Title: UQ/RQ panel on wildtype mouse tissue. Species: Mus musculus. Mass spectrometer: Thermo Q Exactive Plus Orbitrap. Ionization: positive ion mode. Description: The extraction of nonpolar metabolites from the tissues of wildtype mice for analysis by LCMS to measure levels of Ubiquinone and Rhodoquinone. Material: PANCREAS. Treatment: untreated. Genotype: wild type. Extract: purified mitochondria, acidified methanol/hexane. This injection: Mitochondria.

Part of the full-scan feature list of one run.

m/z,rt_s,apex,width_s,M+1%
830.527,1,3.0e4,1,-
879.564,1,2.1e4,1,-
850.477,2,2.9e4,3,-
828.518,2,2.7e4,1,-
901.541,3,2.3e4,7,-
879.565,3,2.2e4,2,-
882.461,3,3.0e4,1,-
891.441,3,2.5e4,1,-
830.501,3,3.1e4,1,-
848.454,3,2.4e4,1,-
820.594,3,2.9e4,3,-
884.530,3,2.3e4,3,-
865.573,4,2.6e4,1,-
908.500,4,2.5e4,1,-
882.614,4,2.3e4,8,-
892.478,4,3.6e4,2,-
834.503,4,2.8e4,5,-
645.553,4,2.7e4,2,-
908.616,4,2.2e4,1,-
850.452,5,3.1e4,1,-
891.468,5,2.8e4,6,-
820.585,5,2.8e4,2,-
874.737,5,3.3e4,2,-
828.529,5,3.0e4,4,-
850.473,5,3.0e4,1,-
855.569,5,2.3e4,2,67
773.516,6,4.2e4,6,-
892.465,6,3.6e4,2,-
930.590,6,3.2e4,9,-
886.558,6,5.5e4,2,-
704.565,6,2.4e4,3,-
850.454,6,3.5e4,2,-
865.574,7,2.5e4,3,-
852.524,7,2.9e4,2,-
855.586,7,2.6e4,3,-
833.245,7,3.0e4,13,-
930.622,7,2.9e4,1,-
892.477,7,3.8e4,2,-
900.551,8,2.5e4,15,-
848.453,8,2.5e4,3,-
